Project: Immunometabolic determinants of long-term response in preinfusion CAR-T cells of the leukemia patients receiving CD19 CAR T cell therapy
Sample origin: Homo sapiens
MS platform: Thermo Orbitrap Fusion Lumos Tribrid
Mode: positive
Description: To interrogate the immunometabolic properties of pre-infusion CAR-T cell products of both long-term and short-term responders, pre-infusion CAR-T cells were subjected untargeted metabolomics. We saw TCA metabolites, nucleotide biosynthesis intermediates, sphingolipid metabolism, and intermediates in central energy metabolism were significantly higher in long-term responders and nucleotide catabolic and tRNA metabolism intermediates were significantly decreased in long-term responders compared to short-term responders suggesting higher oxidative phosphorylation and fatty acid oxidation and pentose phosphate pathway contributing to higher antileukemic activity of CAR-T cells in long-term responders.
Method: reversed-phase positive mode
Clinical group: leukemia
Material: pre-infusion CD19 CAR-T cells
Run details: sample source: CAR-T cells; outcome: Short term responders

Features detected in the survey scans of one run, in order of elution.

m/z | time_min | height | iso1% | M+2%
747.5930 | 10.94 | 5.8e5 | 49 | -
575.5035 | 10.94 | 4.8e5 | - | -
601.5196 | 10.94 | 4.4e5 | - | -
1014.8902 | 10.94 | 4.4e5 | - | -
1019.8454 | 10.94 | 3.8e5 | 69 | -
178.2859 | 10.94 | 3.6e5 | - | -
853.7249 | 10.94 | 3.2e5 | 47 | -
941.7771 | 10.94 | 3.1e5 | - | -
1020.7763 | 10.94 | 3.0e5 | 49 | -
475.2974 | 10.94 | 2.9e5 | 34 | -
939.7608 | 10.94 | 2.8e5 | - | -
855.7396 | 10.94 | 2.7e5 | - | -
728.4974 | 10.94 | 2.6e5 | 63 | -
359.3158 | 10.94 | 2.6e5 | - | -
914.7495 | 10.94 | 2.5e5 | - | -
726.0193 | 10.94 | 2.4e5 | 115 | -
1058.9164 | 10.94 | 2.4e5 | - | -
679.4486 | 10.94 | 2.4e5 | - | -
822.7546 | 10.94 | 2.2e5 | - | -
887.7292 | 10.94 | 2.2e5 | - | -
943.7923 | 10.94 | 2.1e5 | 50 | -
746.6022 | 10.94 | 2.1e5 | - | -
869.7192 | 10.94 | 2.1e5 | 69 | -
893.7204 | 10.94 | 2.0e5 | - | -
1063.8721 | 10.94 | 1.8e5 | - | -
923.7655 | 10.94 | 1.8e5 | - | -
759.5728 | 10.94 | 1.7e5 | - | -
905.7567 | 10.94 | 1.7e5 | - | -
395.2771 | 10.94 | 1.5e5 | - | -
750.5433 | 10.94 | 1.5e5 | - | -
921.7504 | 10.94 | 1.5e5 | - | -
553.3901 | 10.95 | 8.2e5 | 35 | -
531.4080 | 10.99 | 1.3e6 | 39 | -
124.0522 | 10.99 | 4.2e5 | - | -
715.0290 | 10.99 | 2.4e5 | 52 | -
1215.7661 | 10.99 | 1.5e5 | - | -
793.5282 | 10.99 | 5.5e5 | 44 | -
178.2821 | 10.99 | 3.1e5 | - | -
654.4525 | 10.99 | 1.8e5 | - | -
1210.8114 | 11.00 | 4.5e5 | 73 | 34
284.2949 | 11.00 | 3.7e5 | 29 | -
310.3106 | 11.01 | 1.0e6 | 24 | -
486.4521 | 11.01 | 4.2e5 | - | -
284.2406 | 11.01 | 1.8e5 | - | -
113.0708 | 11.02 | 1.4e6 | - | -
706.4962 | 11.04 | 9.3e5 | 47 | -
708.5104 | 11.04 | 4.5e5 | 46 | -
111.0916 | 11.05 | 1.2e6 | - | -
607.3916 | 11.06 | 8.5e5 | 40 | -
551.3288 | 11.06 | 2.4e5 | 38 | -
747.5226 | 11.07 | 1.5e5 | - | -
178.2852 | 11.09 | 5.4e5 | - | -
136.0868 | 11.10 | 1.4e6 | 8 | -
138.1024 | 11.10 | 8.0e5 | - | -
231.1354 | 11.10 | 4.3e5 | - | -
200.0931 | 11.10 | 3.8e5 | - | -
173.0821 | 11.10 | 2.9e5 | - | -
219.1353 | 11.10 | 2.5e5 | - | -
164.0930 | 11.10 | 2.2e5 | - | -
268.1306 | 11.10 | 2.0e5 | - | -
244.1307 | 11.10 | 1.7e5 | - | -
214.1087 | 11.11 | 3.0e5 | - | -
139.0743 | 11.11 | 2.9e5 | - | -
121.0760 | 11.11 | 2.3e5 | - | -
612.5045 | 11.11 | 2.1e5 | - | -
133.0759 | 11.11 | 1.9e5 | - | -
149.0950 | 11.11 | 1.7e5 | - | -
137.0708 | 11.11 | 1.6e5 | - | -
131.0814 | 11.12 | 2.2e5 | - | -
336.3262 | 11.13 | 5.1e5 | 24 | -
123.0794 | 11.14 | 1.3e6 | - | -
112.0868 | 11.14 | 1.3e6 | - | -
138.1024 | 11.14 | 7.7e5 | - | -
179.0928 | 11.14 | 7.5e5 | - | -
156.0767 | 11.14 | 2.9e5 | - | -
934.6402 | 11.14 | 2.8e5 | - | -
917.7752 | 11.14 | 2.5e5 | - | -
112.0504 | 11.14 | 2.4e5 | - | -
197.1034 | 11.14 | 1.9e5 | - | -
329.0054 | 11.14 | 1.5e5 | - | -
548.4267 | 11.15 | 7.0e5 | 61 | -
897.7501 | 11.15 | 6.9e5 | 53 | 24
850.2511 | 11.15 | 6.5e5 | - | -
895.7346 | 11.15 | 5.7e5 | - | -
881.7557 | 11.15 | 4.7e5 | 54 | -
879.7410 | 11.15 | 4.4e5 | 59 | -
913.7454 | 11.15 | 4.0e5 | - | -
1078.8171 | 11.15 | 2.8e5 | 56 | -
1072.3070 | 11.15 | 2.4e5 | - | -
871.7362 | 11.15 | 2.3e5 | - | -
1154.0280 | 11.15 | 2.0e5 | - | -
524.4524 | 11.15 | 1.7e5 | - | -
940.7652 | 11.15 | 1.6e5 | - | -
942.7815 | 11.15 | 1.6e5 | - | -
539.9135 | 11.15 | 1.6e5 | - | -
169.1083 | 11.15 | 1.5e5 | - | -
1221.3454 | 11.15 | 1.5e5 | - | -
431.1787 | 11.15 | 1.5e5 | - | -
130.1589 | 11.16 | 1.1e6 | - | -
217.1196 | 11.16 | 9.7e5 | - | -
242.1150 | 11.16 | 1.8e5 | - | -
202.0888 | 11.17 | 1.7e5 | - | -
391.2845 | 11.18 | 1.3e6 | 27 | -
149.0234 | 11.19 | 6.5e5 | - | -
193.1447 | 11.21 | 1.5e5 | - | -
998.2885 | 11.23 | 7.1e5 | - | -
178.2851 | 11.23 | 5.2e5 | - | -
473.3182 | 11.23 | 2.2e5 | - | -
755.0400 | 11.23 | 2.0e5 | 81 | -
647.4591 | 11.23 | 1.6e5 | 48 | -
744.0495 | 11.23 | 1.5e5 | - | -
744.5533 | 11.24 | 2.4e5 | - | -
1000.2875 | 11.25 | 7.4e5 | 63 | 39
123.0804 | 11.25 | 3.3e5 | - | -
1222.3432 | 11.25 | 1.5e5 | - | -
138.1024 | 11.27 | 9.9e5 | - | -
135.0916 | 11.27 | 1.6e5 | - | -
999.2891 | 11.28 | 7.0e5 | - | -
684.2034 | 11.28 | 4.1e5 | 70 | 44
738.8191 | 11.28 | 2.6e5 | - | -
124.0914 | 11.29 | 1.8e5 | - | -
124.0921 | 11.29 | 1.7e5 | - | -
124.0523 | 11.30 | 4.2e5 | - | -
178.2851 | 11.32 | 5.1e5 | - | -
214.2529 | 11.32 | 2.3e5 | - | -
367.3360 | 11.32 | 2.2e5 | - | -
923.7660 | 11.32 | 1.5e5 | - | -
200.0931 | 11.36 | 4.5e5 | - | -
218.1036 | 11.36 | 2.0e5 | - | -
126.1025 | 11.37 | 1.4e6 | - | -
136.0868 | 11.37 | 1.4e6 | - | -
138.1024 | 11.37 | 1.0e6 | - | -
153.1135 | 11.37 | 1.0e6 | - | -
128.1181 | 11.37 | 5.2e5 | - | -
109.0759 | 11.37 | 4.8e5 | - | -
167.1290 | 11.37 | 3.7e5 | - | -
140.1181 | 11.37 | 3.0e5 | - | -
125.1072 | 11.37 | 2.5e5 | - | -
183.0877 | 11.37 | 2.3e5 | - | -
193.1084 | 11.37 | 2.2e5 | - | -
162.0899 | 11.37 | 1.9e5 | - | -
577.4476 | 11.38 | 9.6e5 | 67 | -
512.4681 | 11.38 | 6.6e5 | 44 | -
1074.3058 | 11.38 | 4.2e5 | - | -
758.2223 | 11.38 | 3.3e5 | 69 | 64
1147.3263 | 11.38 | 3.3e5 | - | -
115.0501 | 11.38 | 2.9e5 | - | -
1149.3240 | 11.38 | 2.3e5 | - | -
929.4262 | 11.38 | 2.2e5 | - | -
869.7204 | 11.38 | 1.9e5 | - | -
1076.3038 | 11.38 | 1.7e5 | - | -
158.0923 | 11.38 | 1.7e5 | - | -
178.2840 | 11.39 | 4.5e5 | - | -
124.0521 | 11.42 | 3.7e5 | - | -
115.1228 | 11.45 | 5.3e5 | - | -
1019.8454 | 11.45 | 1.9e5 | - | -
284.2949 | 11.45 | 1.8e5 | - | -
146.9804 | 11.47 | 6.3e5 | - | -
781.5839 | 11.50 | 1.4e6 | - | -
401.3417 | 11.50 | 6.4e5 | 34 | -
135.0664 | 11.50 | 3.8e5 | - | -
161.0821 | 11.51 | 1.3e6 | 8 | -
123.0794 | 11.51 | 1.1e6 | - | -
138.1024 | 11.51 | 9.6e5 | 8 | -
175.0978 | 11.51 | 8.1e5 | - | -
179.0928 | 11.51 | 7.3e5 | - | -
178.1088 | 11.51 | 7.0e5 | - | -
177.1135 | 11.51 | 6.9e5 | - | -
217.1196 | 11.51 | 6.9e5 | - | -
134.0712 | 11.51 | 6.6e5 | - | -
204.1242 | 11.51 | 6.5e5 | - | -
148.0869 | 11.51 | 6.1e5 | - | -
150.1026 | 11.51 | 6.0e5 | - | -
188.0931 | 11.51 | 6.0e5 | - | -
200.0931 | 11.51 | 5.1e5 | - | -
189.1135 | 11.51 | 4.6e5 | - | -
167.0926 | 11.51 | 4.5e5 | - | -
229.1197 | 11.51 | 4.3e5 | - | -
138.0660 | 11.51 | 4.0e5 | - | -
165.0770 | 11.51 | 4.0e5 | - | -
120.0556 | 11.51 | 3.9e5 | - | -
166.0974 | 11.51 | 3.6e5 | - | -
216.1243 | 11.51 | 3.3e5 | - | -
152.0818 | 11.51 | 3.2e5 | - | -
214.1087 | 11.51 | 3.2e5 | - | -
243.1354 | 11.51 | 3.0e5 | - | -
121.0634 | 11.51 | 3.0e5 | - | -
173.0821 | 11.51 | 3.0e5 | - | -
147.0666 | 11.51 | 2.9e5 | - | -
179.1292 | 11.51 | 2.9e5 | - | -
206.1400 | 11.51 | 2.8e5 | - | -
187.0979 | 11.51 | 2.7e5 | - | -
135.0792 | 11.51 | 2.7e5 | - | -
162.1025 | 11.51 | 2.6e5 | - | -
152.1182 | 11.51 | 2.6e5 | - | -
241.1197 | 11.51 | 2.5e5 | - | -
218.1399 | 11.51 | 2.3e5 | - | -
125.0820 | 11.51 | 2.3e5 | - | -
174.0772 | 11.51 | 2.2e5 | - | -
191.1291 | 11.51 | 2.1e5 | - | -
108.0555 | 11.51 | 2.1e5 | - | -
159.0664 | 11.51 | 2.0e5 | - | -
160.0743 | 11.51 | 2.0e5 | - | -
146.0713 | 11.51 | 2.0e5 | - | -
123.0665 | 11.51 | 1.8e5 | - | -
177.0772 | 11.51 | 1.8e5 | - | -
125.0840 | 11.51 | 1.8e5 | - | -
255.1353 | 11.51 | 1.8e5 | - | -
191.0928 | 11.51 | 1.7e5 | - | -
201.1134 | 11.52 | 2.1e5 | - | -
270.1462 | 11.52 | 2.0e5 | - | -
176.1057 | 11.52 | 1.8e5 | - | -
228.1244 | 11.52 | 1.8e5 | - | -
782.0855 | 11.55 | 1.3e6 | 23 | -
780.3880 | 11.55 | 4.6e5 | 70 | -
855.4078 | 11.55 | 4.2e5 | 64 | -
777.2336 | 11.55 | 3.1e5 | - | -
1075.3056 | 11.55 | 2.8e5 | - | -
706.3692 | 11.55 | 2.7e5 | - | -
929.4266 | 11.55 | 2.4e5 | 88 | -
1146.3254 | 11.55 | 2.2e5 | - | -
483.4055 | 11.55 | 2.0e5 | - | -
284.2405 | 11.55 | 1.8e5 | - | -
165.9828 | 11.55 | 1.7e5 | - | -
916.7659 | 11.56 | 3.4e5 | - | -
352.3396 | 11.56 | 3.2e5 | - | -
1073.3083 | 11.56 | 2.9e5 | - | -
887.7308 | 11.56 | 1.7e5 | - | -
202.0887 | 11.56 | 1.5e5 | - | -
133.0759 | 11.57 | 1.7e5 | - | -
217.1196 | 11.59 | 8.3e5 | - | -
203.1039 | 11.59 | 3.1e5 | - | -
242.1150 | 11.59 | 1.5e5 | - | -
1194.8171 | 11.60 | 1.2e6 | 80 | 33
1148.3247 | 11.60 | 3.4e5 | - | -
928.4254 | 11.60 | 3.0e5 | - | -
430.0893 | 11.60 | 1.9e5 | - | -
659.4825 | 11.60 | 1.7e5 | 68 | -
1220.3453 | 11.60 | 1.6e5 | - | -
372.1017 | 11.60 | 1.5e5 | - | -
355.0701 | 11.63 | 6.8e5 | 30 | 20
429.0889 | 11.63 | 4.2e5 | - | -
637.4691 | 11.63 | 2.7e5 | 52 | -
248.0590 | 11.63 | 1.7e5 | - | -
445.1204 | 11.64 | 4.2e5 | 45 | -
107.0603 | 11.64 | 3.3e5 | - | -
615.4557 | 11.64 | 3.2e5 | - | -
311.1266 | 11.64 | 3.2e5 | - | -
919.7057 | 11.64 | 1.8e5 | - | -
284.2405 | 11.64 | 1.5e5 | - | -
136.0868 | 11.65 | 1.3e6 | - | -
140.0817 | 11.66 | 1.4e6 | - | -
123.0792 | 11.66 | 1.2e6 | - | -
111.0915 | 11.66 | 9.6e5 | - | -
138.1024 | 11.66 | 8.5e5 | - | -
129.0658 | 11.66 | 4.0e5 | - | -
854.4066 | 11.66 | 4.9e5 | - | -
782.3878 | 11.66 | 3.0e5 | - | -
927.8398 | 11.66 | 2.8e5 | - | -
125.0839 | 11.66 | 2.2e5 | - | -
935.8102 | 11.66 | 1.6e5 | - | -
615.9572 | 11.66 | 1.5e5 | - | -
144.0768 | 11.68 | 1.5e5 | - | -
606.4688 | 11.69 | 9.6e5 | 76 | -
593.4426 | 11.69 | 2.3e5 | 59 | -
857.4059 | 11.69 | 1.5e5 | - | -
571.4296 | 11.70 | 2.1e5 | 67 | -
178.2864 | 11.71 | 4.0e5 | - | -
549.4165 | 11.74 | 2.5e5 | - | -
527.4032 | 11.75 | 2.4e5 | 50 | -
147.1128 | 11.76 | 2.4e5 | - | -
421.2230 | 11.76 | 1.6e5 | - | -
111.0915 | 11.77 | 1.2e6 | - | -
369.1684 | 11.77 | 1.8e5 | - | -
343.1315 | 11.79 | 8.9e5 | 17 | -
428.1092 | 11.79 | 1.7e5 | - | -
133.0634 | 11.79 | 1.5e5 | - | -
512.4681 | 11.80 | 9.8e5 | - | -
385.2927 | 11.80 | 1.5e5 | - | -
112.0868 | 11.81 | 1.4e6 | - | -
153.1135 | 11.81 | 1.2e6 | - | -
128.1181 | 11.81 | 1.0e6 | - | -
167.1290 | 11.81 | 4.9e5 | - | -
226.0122 | 11.81 | 1.8e5 | - | -
465.2493 | 11.81 | 1.6e5 | - | -
123.0804 | 11.82 | 5.0e5 | - | -
424.3637 | 11.82 | 3.5e5 | - | -
504.3204 | 11.82 | 3.3e5 | - | -
460.2936 | 11.82 | 2.5e5 | - | -
475.2973 | 11.82 | 2.5e5 | - | -
632.6343 | 11.82 | 2.4e5 | - | -
380.3373 | 11.82 | 1.7e5 | - | -
811.1065 | 11.83 | 1.1e6 | 22 | -
468.3898 | 11.83 | 5.0e5 | 31 | -
566.5703 | 11.83 | 4.5e5 | - | -
512.4159 | 11.83 | 4.3e5 | - | -
873.7584 | 11.83 | 3.3e5 | - | -
413.1945 | 11.83 | 3.2e5 | - | -
429.3189 | 11.83 | 3.0e5 | - | -
908.7884 | 11.83 | 2.7e5 | - | -
920.2078 | 11.83 | 2.3e5 | - | -
363.3106 | 11.83 | 2.0e5 | - | -
898.1952 | 11.83 | 1.9e5 | - | -
473.3449 | 11.83 | 1.8e5 | - | -
963.7319 | 11.83 | 1.7e5 | - | -
282.2791 | 11.83 | 1.7e5 | - | -
548.3459 | 11.83 | 1.5e5 | - | -
916.7997 | 11.83 | 1.5e5 | - | -
985.7462 | 11.83 | 1.5e5 | 84 | -
616.4786 | 11.84 | 9.2e5 | 44 | -
513.4707 | 11.84 | 3.3e5 | - | -
556.4422 | 11.84 | 3.2e5 | 31 | -
277.9220 | 11.84 | 1.7e5 | - | -
941.7187 | 11.84 | 1.7e5 | - | -
599.4522 | 11.84 | 1.6e5 | - | -
593.5983 | 11.84 | 1.5e5 | - | -
123.0791 | 11.86 | 8.3e5 | - | -
864.7645 | 11.86 | 1.9e5 | - | -
601.5195 | 11.87 | 1.4e6 | 44 | -
575.5037 | 11.87 | 1.4e6 | 42 | -
565.5671 | 11.87 | 1.2e6 | - | -
822.7545 | 11.87 | 9.5e5 | 46 | -
892.7951 | 11.87 | 9.3e5 | 45 | -
872.7704 | 11.87 | 7.2e5 | 59 | -
551.5037 | 11.87 | 7.1e5 | 43 | -
910.8072 | 11.87 | 6.5e5 | 66 | -
847.7579 | 11.87 | 6.4e5 | - | -
970.8641 | 11.87 | 6.2e5 | 61 | 33
890.7804 | 11.87 | 5.6e5 | 69 | -
435.2389 | 11.87 | 5.6e5 | - | -
549.4882 | 11.87 | 5.4e5 | - | -
857.7601 | 11.87 | 4.6e5 | - | -
926.8366 | 11.87 | 4.3e5 | - | -
617.5140 | 11.87 | 4.3e5 | - | -
932.7953 | 11.87 | 4.2e5 | - | -
591.4986 | 11.87 | 4.0e5 | 40 | -
579.5303 | 11.87 | 3.9e5 | - | -
820.7393 | 11.87 | 3.9e5 | 60 | -
684.2035 | 11.87 | 3.4e5 | - | -
898.7867 | 11.87 | 3.4e5 | 69 | -
736.5425 | 11.87 | 3.2e5 | - | -
619.5297 | 11.87 | 2.9e5 | - | -
862.7861 | 11.87 | 2.9e5 | - | -
866.7801 | 11.87 | 2.7e5 | - | -
883.7733 | 11.87 | 2.6e5 | 53 | -
934.8058 | 11.87 | 2.6e5 | - | -
1149.0719 | 11.87 | 2.6e5 | 64 | -
600.4684 | 11.87 | 2.4e5 | - | -
836.7703 | 11.87 | 2.4e5 | - | -
523.4726 | 11.87 | 2.4e5 | - | -
909.7980 | 11.87 | 2.3e5 | - | -
355.2826 | 11.87 | 2.2e5 | - | -
904.6935 | 11.87 | 2.2e5 | - | -
919.8143 | 11.87 | 2.1e5 | - | -
333.3003 | 11.87 | 1.9e5 | - | -
928.8372 | 11.87 | 1.9e5 | - | -
593.5135 | 11.87 | 1.7e5 | - | -
942.2208 | 11.87 | 1.7e5 | - | -
662.6453 | 11.87 | 1.6e5 | - | -
619.3101 | 11.87 | 1.5e5 | - | -
964.2343 | 11.87 | 1.5e5 | - | -
929.7774 | 11.87 | 1.4e5 | - | -
457.2209 | 11.88 | 2.9e5 | - | -
350.3266 | 11.88 | 1.6e5 | - | -
538.1640 | 11.89 | 3.7e5 | - | -
192.9444 | 11.89 | 1.5e5 | - | -
846.7547 | 11.90 | 1.0e6 | - | -
107.9667 | 11.90 | 7.8e5 | - | -
399.3084 | 11.90 | 3.8e5 | - | -
867.5442 | 11.90 | 3.0e5 | 44 | -
918.8110 | 11.90 | 2.7e5 | - | -
612.1832 | 11.90 | 2.4e5 | - | -
638.6563 | 11.90 | 2.1e5 | - | -
797.5285 | 11.90 | 2.0e5 | - | -
430.2831 | 11.90 | 2.0e5 | - | -
550.4914 | 11.90 | 1.8e5 | - | -
906.7732 | 11.90 | 1.7e5 | - | -
766.5371 | 11.91 | 1.3e6 | - | -
578.5227 | 11.91 | 1.0e6 | - | -
752.5591 | 11.91 | 9.9e5 | - | -
443.3346 | 11.91 | 7.6e5 | 28 | -
438.3792 | 11.91 | 7.0e5 | 24 | -
474.3095 | 11.91 | 5.4e5 | - | -
518.3359 | 11.91 | 5.4e5 | - | -
792.5522 | 11.91 | 5.0e5 | 59 | -
479.2652 | 11.91 | 4.7e5 | - | -
377.3264 | 11.91 | 3.6e5 | - | -
501.2474 | 11.91 | 3.5e5 | - | -
442.1251 | 11.91 | 3.5e5 | - | -
394.3528 | 11.91 | 3.1e5 | - | -
268.1041 | 11.91 | 3.1e5 | - | -
610.6242 | 11.91 | 3.1e5 | - | -
816.5855 | 11.91 | 2.5e5 | - | -
522.3557 | 11.91 | 2.5e5 | - | -
421.3526 | 11.91 | 2.4e5 | - | -
771.5138 | 11.91 | 2.4e5 | - | -
751.5470 | 11.91 | 2.2e5 | - | -
936.8223 | 11.91 | 2.0e5 | - | -
724.5291 | 11.91 | 2.0e5 | - | -
802.6895 | 11.91 | 1.9e5 | - | -
